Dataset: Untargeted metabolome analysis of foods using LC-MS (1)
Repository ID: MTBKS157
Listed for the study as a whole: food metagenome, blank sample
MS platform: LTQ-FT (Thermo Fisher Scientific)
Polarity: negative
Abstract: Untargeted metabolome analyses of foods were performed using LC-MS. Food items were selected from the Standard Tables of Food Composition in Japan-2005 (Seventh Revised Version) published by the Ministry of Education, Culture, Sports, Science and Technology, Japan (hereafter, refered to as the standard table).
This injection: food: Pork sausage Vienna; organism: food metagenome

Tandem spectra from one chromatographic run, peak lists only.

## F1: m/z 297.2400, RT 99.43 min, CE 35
253.287 , 100
183.038 , 62
279.208 , 31
225.125 , 6
183.987 , 5

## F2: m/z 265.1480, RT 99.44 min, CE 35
96.872 , 100

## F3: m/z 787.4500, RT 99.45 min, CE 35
456.249 , 100
457.171 , 36
455.371 , 19
751.575 , 15
454.301 , 8
749.844 , 8
748.626 , 6
750.639 , 6

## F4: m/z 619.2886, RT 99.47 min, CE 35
303.284 , 100
439.277 , 52
315.158 , 39
241.039 , 30
304.258 , 24
259.209 , 10
440.384 , 9
223.092 , 4

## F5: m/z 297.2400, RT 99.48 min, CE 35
182.982 , 100
279.311 , 52
184.065 , 15
225.189 , 8
226.196 , 7
197.110 , 6
237.216 , 5
254.172 , 5
269.329 , 5
233.296 , 5

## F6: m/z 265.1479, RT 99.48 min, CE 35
221.147 , 100
247.078 , 53
219.071 , 29
223.136 , 24
150.999 , 24
183.192 , 16
190.838 , 15
203.877 , 14
79.917 , 12
133.015 , 12
139.124 , 9
217.245 , 8
194.162 , 5

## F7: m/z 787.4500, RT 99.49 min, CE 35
456.221 , 100
457.315 , 45
455.322 , 16
751.584 , 14
454.187 , 12
750.533 , 11
749.438 , 6
748.350 , 5

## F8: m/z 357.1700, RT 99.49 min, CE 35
247.121 , 100
339.281 , 42
108.949 , 6
341.353 , 6
248.186 , 5

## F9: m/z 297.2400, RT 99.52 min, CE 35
253.261 , 100
182.949 , 66
279.296 , 36
183.992 , 8
225.166 , 8
226.131 , 4

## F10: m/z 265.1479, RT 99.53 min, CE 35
247.151 , 100
211.041 , 21
219.049 , 20
237.166 , 15
265.150 , 13
122.900 , 11
205.248 , 9
192.937 , 8
234.921 , 8
206.847 , 7
197.224 , 5
183.192 , 5

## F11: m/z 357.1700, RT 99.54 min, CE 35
247.144 , 100
339.187 , 27
108.917 , 7

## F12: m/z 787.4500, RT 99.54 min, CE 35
456.225 , 100
457.214 , 39
455.259 , 11
454.248 , 10
748.582 , 10
751.611 , 7

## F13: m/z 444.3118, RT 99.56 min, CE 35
180.041 , 100
400.344 , 37
387.388 , 14
162.982 , 11
425.409 , 4

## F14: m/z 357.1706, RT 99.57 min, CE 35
247.125 , 100
339.378 , 26
248.213 , 5
341.268 , 5
108.899 , 4

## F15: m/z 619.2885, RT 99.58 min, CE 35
304.272 , 100
303.313 , 59
315.045 , 57
440.247 , 49
240.999 , 30
316.174 , 25
439.388 , 25
441.441 , 13
242.127 , 12
259.231 , 9
603.656 , 8
317.087 , 7
223.074 , 6
575.282 , 5
242.971 , 5

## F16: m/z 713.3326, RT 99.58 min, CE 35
519.493 , 100
657.605 , 50
388.400 , 26
357.353 , 24
638.507 , 20
677.524 , 15
695.262 , 15
460.302 , 15
656.919 , 12
354.235 , 12
564.755 , 11
680.884 , 11
293.294 , 10
459.160 , 10
493.573 , 10
301.095 , 10
625.147 , 10
602.412 , 10

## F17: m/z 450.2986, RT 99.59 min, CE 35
389.353 , 100
196.063 , 95
407.425 , 34
253.278 , 21
210.144 , 18
432.322 , 17
414.401 , 14
140.047 , 14
431.476 , 13
375.096 , 12
404.470 , 10
387.399 , 9
308.051 , 8
375.711 , 8
196.932 , 8
406.491 , 7
412.452 , 7
391.472 , 6

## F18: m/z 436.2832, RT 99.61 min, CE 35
195.970 , 100
239.215 , 12
393.424 , 8
140.080 , 6

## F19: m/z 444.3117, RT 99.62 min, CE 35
180.097 , 100
387.366 , 13
163.048 , 13
292.300 , 6
399.924 , 6
389.363 , 6
338.306 , 5
388.343 , 5
427.340 , 5

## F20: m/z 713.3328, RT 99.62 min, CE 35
519.423 , 100
602.545 , 29
357.204 , 27
669.458 , 27
459.392 , 26
493.474 , 24
277.170 , 22
371.120 , 22
518.818 , 17
457.347 , 17
467.509 , 13
355.174 , 13
584.812 , 13
586.576 , 11
371.775 , 9
465.550 , 9
390.312 , 9
360.068 , 8

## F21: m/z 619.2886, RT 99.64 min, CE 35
304.303 , 100
303.316 , 77
315.167 , 53
241.084 , 39
440.242 , 36
439.248 , 30
316.141 , 30
305.330 , 16
603.322 , 16
441.423 , 14
259.156 , 14
575.286 , 9
316.998 , 8
242.944 , 6
223.015 , 6
242.183 , 6
545.293 , 5
549.450 , 4

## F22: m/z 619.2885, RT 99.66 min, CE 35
303.301 , 100
439.302 , 47
315.190 , 41
241.012 , 24
259.321 , 11

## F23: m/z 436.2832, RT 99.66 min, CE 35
195.983 , 100
393.286 , 9
139.917 , 5

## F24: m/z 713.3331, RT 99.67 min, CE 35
519.439 , 100
694.772 , 58
357.328 , 40
358.298 , 35
695.817 , 29
459.170 , 22
389.288 , 18
460.406 , 15
388.408 , 14
444.350 , 14
656.661 , 13
652.558 , 13
585.508 , 13
675.246 , 12
533.211 , 12
352.293 , 12
603.972 , 11
668.915 , 10

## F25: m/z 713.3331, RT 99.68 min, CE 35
520.340 , 100
668.311 , 77
519.342 , 49
357.204 , 44
659.493 , 37
696.506 , 31
460.294 , 25
628.230 , 24
678.304 , 23
646.228 , 21
670.397 , 18
459.210 , 17
658.367 , 17
603.696 , 14
602.395 , 14
474.345 , 13
493.682 , 13
671.367 , 13

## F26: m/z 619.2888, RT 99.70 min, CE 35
303.297 , 100
315.138 , 41
439.336 , 40
241.018 , 25
259.279 , 11

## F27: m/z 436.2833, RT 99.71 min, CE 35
195.956 , 100
239.239 , 12
393.278 , 9

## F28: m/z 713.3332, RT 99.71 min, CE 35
668.234 , 100
519.419 , 43
603.473 , 21
436.423 , 20
695.528 , 19
611.530 , 18
586.646 , 17
696.464 , 17
520.394 , 16
530.808 , 13
586.041 , 12
247.005 , 12
670.357 , 12
660.456 , 11
388.325 , 10
377.302 , 9
583.386 , 9
431.288 , 9

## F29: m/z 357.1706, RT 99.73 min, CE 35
247.098 , 100
248.139 , 36
339.286 , 6
108.943 , 5

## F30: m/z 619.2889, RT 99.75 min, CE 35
303.259 , 100
439.321 , 45
315.048 , 44
241.000 , 29
259.283 , 12

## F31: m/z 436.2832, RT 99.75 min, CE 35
195.964 , 100
239.256 , 13
393.358 , 6
197.075 , 5
140.019 , 4

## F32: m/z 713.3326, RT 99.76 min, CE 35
519.449 , 100
460.200 , 65
449.379 , 49
459.026 , 48
668.844 , 43
357.292 , 42
677.510 , 41
520.403 , 38
436.448 , 32
645.482 , 31
665.073 , 31
358.389 , 28
595.595 , 24
389.420 , 20
641.057 , 19
694.181 , 18
584.360 , 16
675.882 , 16

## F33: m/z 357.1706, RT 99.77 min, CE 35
247.109 , 100
248.121 , 27
108.957 , 5
339.290 , 5
313.238 , 4

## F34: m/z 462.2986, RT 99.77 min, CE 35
196.042 , 100
401.300 , 98
447.434 , 70
445.413 , 42
418.431 , 24
444.227 , 12
209.116 , 8
139.989 , 7
419.259 , 7
353.079 , 5
426.191 , 5
427.376 , 5
446.514 , 5

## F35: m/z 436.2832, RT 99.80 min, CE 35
195.990 , 100
239.261 , 13
393.313 , 8
197.044 , 4
140.056 , 4

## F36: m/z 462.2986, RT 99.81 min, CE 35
196.007 , 100
447.408 , 81
401.425 , 75
445.412 , 43
265.305 , 25
418.305 , 22
443.255 , 11
444.364 , 10
446.357 , 7
139.990 , 7
419.287 , 7
394.222 , 5
208.927 , 5

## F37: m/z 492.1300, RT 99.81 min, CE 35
456.205 , 100
454.232 , 40
455.231 , 13

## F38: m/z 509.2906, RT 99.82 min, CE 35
491.365 , 100
357.230 , 39
247.141 , 22
261.161 , 20
492.341 , 12
356.219 , 8
399.431 , 8
243.214 , 6

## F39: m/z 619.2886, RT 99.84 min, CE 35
303.261 , 100
439.252 , 58
315.090 , 49
241.075 , 29
304.368 , 21
259.252 , 10
440.284 , 9

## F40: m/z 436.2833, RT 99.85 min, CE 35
195.973 , 100
239.261 , 14
393.355 , 11
197.094 , 9
139.953 , 4

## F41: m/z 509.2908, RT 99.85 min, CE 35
491.335 , 100
357.216 , 34
247.098 , 28
492.426 , 18
261.135 , 15
356.332 , 11
371.251 , 9
399.372 , 8
465.456 , 7
243.174 , 6
451.377 , 5
288.947 , 5
370.269 , 5

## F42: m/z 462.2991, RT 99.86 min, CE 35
196.028 , 100
401.343 , 97
447.446 , 88
445.477 , 43
265.282 , 26
444.798 , 24
418.456 , 21
443.281 , 13
419.439 , 12
446.426 , 8
139.933 , 7
209.080 , 5
426.186 , 5
402.395 , 4

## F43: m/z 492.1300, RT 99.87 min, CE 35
456.252 , 100
454.229 , 38
455.372 , 12
473.445 , 9
474.477 , 6
381.452 , 4

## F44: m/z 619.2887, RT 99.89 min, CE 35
303.290 , 100
439.253 , 51
315.120 , 49
240.982 , 27
304.300 , 22
259.219 , 13
440.312 , 7
316.148 , 6
333.124 , 4

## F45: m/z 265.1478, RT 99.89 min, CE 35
96.876 , 100

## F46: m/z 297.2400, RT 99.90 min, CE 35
253.248 , 100
279.238 , 46
183.052 , 43
225.237 , 14
184.064 , 7

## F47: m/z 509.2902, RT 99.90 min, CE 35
491.383 , 100
357.240 , 32
247.179 , 25
261.249 , 18
371.236 , 13
492.357 , 13
356.303 , 11
490.322 , 6
243.158 , 4
370.370 , 4

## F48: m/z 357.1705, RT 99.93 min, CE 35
247.121 , 100
339.303 , 10
108.928 , 5
313.347 , 4

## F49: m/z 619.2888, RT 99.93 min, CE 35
303.294 , 100
439.234 , 49
315.097 , 37
240.975 , 30
304.345 , 20
440.358 , 10
259.276 , 9
223.057 , 5
316.107 , 4

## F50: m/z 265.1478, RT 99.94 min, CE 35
247.130 , 100
223.087 , 15
221.069 , 12
193.163 , 9
127.121 , 9
197.177 , 8
249.089 , 7
209.104 , 4
250.099 , 4

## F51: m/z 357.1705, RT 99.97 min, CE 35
247.113 , 100
339.329 , 10
313.336 , 5
108.927 , 5

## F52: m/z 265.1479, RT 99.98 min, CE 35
247.070 , 100
221.224 , 45
167.152 , 14
203.222 , 12
218.982 , 12
79.975 , 8
149.012 , 7
205.246 , 5
178.957 , 5
210.806 , 5
223.198 , 5

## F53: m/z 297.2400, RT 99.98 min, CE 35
253.252 , 100
279.243 , 51
182.961 , 45
225.262 , 12
184.053 , 7

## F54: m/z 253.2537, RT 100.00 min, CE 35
237.284 , 100
235.231 , 38
209.263 , 15

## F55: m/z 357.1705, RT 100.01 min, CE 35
247.144 , 100
339.357 , 12
313.361 , 5
108.975 , 4

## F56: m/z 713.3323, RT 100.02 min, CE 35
357.338 , 100
519.341 , 65
459.346 , 52
358.369 , 39
695.568 , 30
585.446 , 15
667.717 , 12
465.260 , 12
460.419 , 12
387.137 , 12
356.168 , 12
602.026 , 9
405.441 , 8
390.476 , 7
692.370 , 7
655.693 , 7
675.470 , 7
697.727 , 7

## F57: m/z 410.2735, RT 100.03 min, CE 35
362.312 , 100
391.351 , 31
392.388 , 22
148.050 , 21

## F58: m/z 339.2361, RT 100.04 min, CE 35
321.262 , 100
323.278 , 17
183.013 , 15
311.200 , 5

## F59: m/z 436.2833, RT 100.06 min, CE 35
196.028 , 100
417.343 , 7
393.344 , 7

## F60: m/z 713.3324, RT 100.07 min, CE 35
519.419 , 100
357.309 , 68
459.352 , 50
358.296 , 22
356.411 , 21
388.413 , 15
460.237 , 12
602.422 , 11
697.674 , 11
387.730 , 10
355.139 , 10
695.530 , 9
465.096 , 8
247.255 , 8
667.451 , 7
467.358 , 7
585.522 , 7
429.411 , 7
